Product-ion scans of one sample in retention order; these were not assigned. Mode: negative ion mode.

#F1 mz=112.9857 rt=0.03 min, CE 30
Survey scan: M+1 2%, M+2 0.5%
peakList <- data.frame(mz = c(63.622, 68.954, 74.281, 97.437, 102.989, 105.639),
  intensity = c(28, 100, 29, 34, 32, 28))

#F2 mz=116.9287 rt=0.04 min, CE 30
peakList <- data.frame(mz = c(58.604, 62.300, 62.485, 68.170, 69.215, 69.218, 99.858, 100.697, 104.085),
  intensity = c(52, 46, 43, 42, 52, 100, 44, 44, 40))

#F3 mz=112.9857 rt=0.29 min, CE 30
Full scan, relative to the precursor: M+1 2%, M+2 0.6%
peakList <- data.frame(mz = c(82.630, 97.440),
  intensity = c(66, 100))

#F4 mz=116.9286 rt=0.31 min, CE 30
peakList <- data.frame(mz = c(63.763, 98.125, 103.798),
  intensity = c(92, 100, 98))

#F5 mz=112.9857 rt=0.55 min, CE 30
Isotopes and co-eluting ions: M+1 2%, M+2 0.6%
peakList <- data.frame(mz = c(50.790, 53.803, 68.954, 68.957, 77.722, 80.378, 97.439),
  intensity = c(29, 27, 37, 100, 35, 31, 64))

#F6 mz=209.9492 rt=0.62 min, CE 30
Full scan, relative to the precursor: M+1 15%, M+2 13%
peakList <- data.frame(mz = c(61.988, 164.944, 190.799, 193.189, 209.949),
  intensity = c(100, 30, 15, 14, 93))

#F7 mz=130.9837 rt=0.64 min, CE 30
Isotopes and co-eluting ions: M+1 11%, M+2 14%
peakList <- data.frame(mz = c(51.358, 68.705, 78.541, 97.486, 100.829, 102.989, 105.370),
  intensity = c(58, 58, 65, 64, 68, 100, 71))

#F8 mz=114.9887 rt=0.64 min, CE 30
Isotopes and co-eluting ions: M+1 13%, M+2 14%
peakList <- data.frame(mz = c(65.547, 68.627, 97.437, 97.442),
  intensity = c(35, 100, 47, 53))

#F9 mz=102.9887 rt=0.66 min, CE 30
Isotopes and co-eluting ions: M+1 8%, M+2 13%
peakList <- data.frame(mz = c(62.379, 69.188, 70.619, 74.917),
  intensity = c(100, 93, 88, 98))

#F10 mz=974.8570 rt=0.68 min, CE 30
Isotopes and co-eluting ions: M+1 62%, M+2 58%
peakList <- data.frame(mz = c(67.896, 67.900, 102.989, 130.984, 131.985, 146.961, 158.979, 159.980, 160.975, 174.956, 272.959, 273.961, 274.957, 288.936, 289.940, 290.933, 386.940, 402.917, 404.915, 500.919, 501.920, 516.897, 517.897, 518.896, 746.856),
  intensity = c(23, 7, 8, 46, 6, 5, 100, 12, 7, 30, 68, 21, 19, 33, 9, 7, 9, 11, 5, 7, 5, 4, 5, 5, 7))

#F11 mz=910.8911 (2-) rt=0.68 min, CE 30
peakList <- data.frame(mz = c(130.983, 133.454, 155.308, 158.978, 159.979, 160.975, 174.956, 182.489, 272.958, 273.933, 273.959, 274.958, 288.936, 289.937, 386.940, 388.938, 402.917, 474.674, 583.612),
  intensity = c(35, 7, 8, 100, 16, 14, 20, 8, 91, 7, 36, 32, 32, 8, 8, 9, 14, 9, 8))

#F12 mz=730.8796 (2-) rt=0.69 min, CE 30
peakList <- data.frame(mz = c(130.983, 150.854, 158.978, 159.980, 160.976, 174.956, 259.079, 272.959, 273.959, 274.957, 288.937, 289.939, 299.077, 386.619, 386.939, 387.941, 388.937, 402.916, 403.917, 500.921, 501.923, 502.918, 503.016, 516.897, 517.902, 616.898, 616.996, 617.906, 640.098, 651.034, 730.876),
  intensity = c(21, 4, 100, 12, 10, 60, 7, 92, 19, 15, 99, 9, 4, 5, 12, 5, 6, 57, 6, 9, 8, 17, 5, 37, 5, 12, 13, 6, 4, 5, 12))

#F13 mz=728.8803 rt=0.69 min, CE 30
peakList <- data.frame(mz = c(91.088, 130.983, 138.976, 151.106, 158.978, 272.959, 386.939, 403.663, 500.386, 500.917),
  intensity = c(12, 19, 12, 13, 100, 65, 18, 15, 17, 27))

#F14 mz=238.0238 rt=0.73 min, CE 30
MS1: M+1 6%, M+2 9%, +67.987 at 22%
peakList <- data.frame(mz = c(93.046, 120.012, 137.036, 154.062),
  intensity = c(4, 4, 7, 100))

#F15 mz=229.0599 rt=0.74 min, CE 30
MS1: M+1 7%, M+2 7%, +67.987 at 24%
peakList <- data.frame(mz = c(132.981, 145.098, 161.093, 183.125),
  intensity = c(4, 100, 5, 5))

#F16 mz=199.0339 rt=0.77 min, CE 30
peakList <- data.frame(mz = c(79.957, 80.965, 113.036, 124.007, 125.010, 126.003, 131.046, 132.030),
  intensity = c(5, 10, 5, 100, 10, 8, 14, 6))

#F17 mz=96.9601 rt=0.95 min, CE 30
peakList <- data.frame(mz = c(78.959, 79.957, 96.960),
  intensity = c(3, 5, 100))

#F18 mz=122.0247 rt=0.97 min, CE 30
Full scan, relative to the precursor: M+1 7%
peakList <- data.frame(mz = c(62.713, 68.196, 72.901, 79.014, 86.741, 88.401, 92.608, 97.437, 97.443),
  intensity = c(16, 100, 15, 15, 14, 14, 16, 32, 29))

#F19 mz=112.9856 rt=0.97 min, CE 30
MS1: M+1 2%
peakList <- data.frame(mz = c(70.840, 74.208, 77.436),
  intensity = c(100, 76, 92))

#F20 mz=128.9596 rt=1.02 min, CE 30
peakList <- data.frame(mz = c(51.706, 55.545, 56.241, 65.286, 67.629, 70.618, 70.966, 76.327),
  intensity = c(100, 94, 77, 83, 86, 83, 94, 90))

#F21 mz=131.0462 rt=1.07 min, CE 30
peakList <- data.frame(mz = c(51.403, 59.464, 79.276, 80.615, 84.810, 94.098, 97.152, 108.951, 113.382, 115.241),
  intensity = c(89, 83, 100, 91, 77, 75, 74, 77, 87, 80))

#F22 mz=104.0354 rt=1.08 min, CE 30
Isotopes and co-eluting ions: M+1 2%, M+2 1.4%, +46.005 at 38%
peakList <- data.frame(mz = c(50.449, 69.809, 70.634, 97.439),
  intensity = c(46, 100, 58, 66))

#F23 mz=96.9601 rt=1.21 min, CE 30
peakList <- data.frame(mz = c(78.959, 79.957, 96.960),
  intensity = c(15, 4, 100))

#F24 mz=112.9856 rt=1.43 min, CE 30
peakList <- data.frame(mz = c(51.688, 64.981, 69.520, 73.535, 86.968, 95.331, 97.439),
  intensity = c(39, 43, 100, 40, 39, 45, 45))

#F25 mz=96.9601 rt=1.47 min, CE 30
peakList <- data.frame(mz = c(78.959, 79.957, 96.960),
  intensity = c(15, 5, 100))

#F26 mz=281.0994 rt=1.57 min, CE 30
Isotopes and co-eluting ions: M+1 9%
peakList <- data.frame(mz = c(61.988, 133.015, 150.042),
  intensity = c(62, 10, 100))

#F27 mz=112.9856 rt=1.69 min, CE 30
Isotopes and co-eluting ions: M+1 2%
peakList <- data.frame(mz = c(54.323, 67.895, 69.239, 69.242, 75.068, 81.803, 97.438),
  intensity = c(50, 55, 67, 100, 42, 49, 75))

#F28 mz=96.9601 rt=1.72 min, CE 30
peakList <- data.frame(mz = c(78.959, 79.957, 96.960),
  intensity = c(44, 3, 100))

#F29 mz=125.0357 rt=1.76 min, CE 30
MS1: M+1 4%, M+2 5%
peakList <- data.frame(mz = c(69.336),
  intensity = c(100))

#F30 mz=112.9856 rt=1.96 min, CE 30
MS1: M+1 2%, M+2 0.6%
peakList <- data.frame(mz = c(61.544, 73.912, 77.043, 83.606, 91.047),
  intensity = c(100, 93, 90, 82, 80))

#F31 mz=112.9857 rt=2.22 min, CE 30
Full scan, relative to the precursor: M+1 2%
peakList <- data.frame(mz = c(59.996, 72.876, 78.759, 79.079, 85.541, 87.494, 97.438, 98.481),
  intensity = c(85, 98, 87, 86, 84, 92, 100, 85))

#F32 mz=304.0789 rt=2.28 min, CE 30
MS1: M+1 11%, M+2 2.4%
peakList <- data.frame(mz = c(61.988, 68.543),
  intensity = c(100, 4))

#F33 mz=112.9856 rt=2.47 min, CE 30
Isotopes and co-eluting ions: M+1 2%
peakList <- data.frame(mz = c(52.851),
  intensity = c(100))

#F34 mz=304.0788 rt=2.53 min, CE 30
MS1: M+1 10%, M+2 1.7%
peakList <- data.frame(mz = c(61.988),
  intensity = c(100))

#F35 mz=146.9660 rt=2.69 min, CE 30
peakList <- data.frame(mz = c(51.222, 59.401, 61.988, 65.304, 102.948, 121.226),
  intensity = c(5, 4, 100, 4, 12, 5))

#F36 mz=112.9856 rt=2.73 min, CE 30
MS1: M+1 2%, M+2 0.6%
peakList <- data.frame(mz = c(50.196, 58.820, 72.507, 89.552),
  intensity = c(100, 96, 91, 94))

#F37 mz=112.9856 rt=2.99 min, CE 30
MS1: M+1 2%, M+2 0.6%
peakList <- data.frame(mz = c(68.123, 78.331),
  intensity = c(100, 97))

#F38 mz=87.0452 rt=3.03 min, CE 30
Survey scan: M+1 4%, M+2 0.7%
peakList <- data.frame(mz = c(53.904, 62.987, 87.045),
  intensity = c(14, 13, 100))

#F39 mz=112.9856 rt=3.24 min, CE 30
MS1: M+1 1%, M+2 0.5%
peakList <- data.frame(mz = c(51.530, 53.616, 56.689, 77.186, 89.445, 94.459, 105.942),
  intensity = c(83, 84, 76, 97, 85, 90, 100))

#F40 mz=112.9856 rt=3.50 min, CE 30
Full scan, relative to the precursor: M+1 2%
peakList <- data.frame(mz = c(61.103, 64.899, 68.457, 71.638, 95.213, 97.441),
  intensity = c(84, 86, 90, 100, 84, 91))

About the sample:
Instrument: Thermo Scientific Q Exactive Plus
